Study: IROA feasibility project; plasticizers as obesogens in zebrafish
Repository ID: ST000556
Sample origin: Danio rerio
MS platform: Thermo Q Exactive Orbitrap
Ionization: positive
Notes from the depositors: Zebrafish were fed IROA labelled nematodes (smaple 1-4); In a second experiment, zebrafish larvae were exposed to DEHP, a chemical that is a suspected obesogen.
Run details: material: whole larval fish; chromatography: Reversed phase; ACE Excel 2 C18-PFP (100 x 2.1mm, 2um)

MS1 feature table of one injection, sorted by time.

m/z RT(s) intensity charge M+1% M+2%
125.082 3 1.9e5 - - -
136.062 4 2.4e5 - - -
184.964 4 2.4e5 - - -
121.051 4 1.2e5 - - -
197.001 4 2.9e5 - - -
305.898 4 2.9e5 - - -
338.342 4 2.5e5 - - -
139.123 4 2.3e5 - - -
157.973 4 2.2e5 - - -
121.966 4 2.0e5 - - -
85.051 4 9.5e4 - - -
168.919 4 4.1e4 - - -
78.501 4 1.8e5 - - -
143.081 4 1.5e5 - - -
302.916 4 1.3e5 - - -
165.113 4 1.3e5 - - -
209.946 4 1.2e5 - - -
125.071 4 1.1e5 - - -
130.097 4 7.9e4 - - -
122.964 4 3.2e5 - - -
92.503 4 2.4e5 - - -
132.531 4 2.3e5 - - -
359.817 4 2.2e5 - - -
142.991 4 2.0e5 - - -
318.885 4 1.9e5 - - -
130.533 4 1.6e5 - - -
70.991 4 1.6e5 - - -
226.012 4 1.5e5 - - -
119.523 4 1.5e5 - - -
113.518 4 1.5e5 - - -
160.964 4 1.2e5 - - -
115.086 4 1.0e5 - - -
118.028 4 1.0e5 - - -
190.978 4 7.7e4 - - -
228.007 4 4.2e4 - - -
96.961 4 3.4e5 - - -
152.994 4 3.4e5 - - -
193.929 4 3.0e5 - - -
79.997 4 2.6e5 - - -
234.956 4 2.6e5 - - -
108.015 4 2.4e5 - - -
119.025 4 2.3e5 - - -
201.991 4 2.3e5 - - -
147.477 4 2.2e5 - - -
196.017 4 2.1e5 - - -
114.964 4 2.0e5 - - -
163.491 4 1.9e5 - - -
145.971 4 1.9e5 - - -
72.081 4 1.7e5 - - -
232.967 4 1.6e5 - - -
96.515 4 1.4e5 - - -
129.979 4 1.4e5 - - -
166.475 4 1.4e5 - - -
171.005 4 9.2e4 - - -
117.959 4 8.2e4 - - -
208.039 4 6.4e4 - - -
192.994 4 5.9e4 - - -
73.532 4 5.1e4 - - -
168.010 4 4.8e4 - - -
82.019 4 4.6e4 - - -
130.522 4 3.2e5 - - -
147.970 4 3.2e5 - - -
143.040 4 2.1e5 - - -
149.988 4 1.7e5 - - -
126.987 4 7.4e4 - - -
85.076 4 7.2e4 - - -
230.890 4 6.7e4 - - -
119.013 5 3.2e5 - - -
195.993 5 1.7e5 - - -
108.023 5 5.2e4 - - -
149.956 5 4.7e4 - - -
126.972 5 1.6e5 - - -
167.998 5 1.5e5 1 10 74
128.971 5 1.1e5 - - -
128.950 5 1.0e5 - - -
226.974 5 8.5e4 - - -
75.055 5 8.5e4 - - -
125.964 5 5.5e4 - - -
117.934 5 4.6e4 - - -
178.990 5 4.1e4 - - -
116.524 5 5.6e4 - - -
184.485 5 5.0e4 - - -
83.037 5 4.5e4 - - -
218.984 5 4.3e4 - - -
115.050 5 9.9e4 - - -
165.982 5 4.5e4 - - -
93.021 6 7.5e4 - - -
84.045 6 7.0e4 - - -
90.550 6 4.2e4 - - -
114.066 6 5.4e4 - - -
190.993 6 4.8e4 - - -
172.977 7 8.6e4 - - -
86.060 7 4.4e4 - - -
79.006 7 4.5e4 - - -
104.045 7 4.2e4 - - -
101.034 8 9.7e4 - - -
152.947 8 5.1e4 - - -
113.060 9 4.9e4 - - -
99.055 9 1.2e5 - - -
161.969 9 1.1e5 - - -
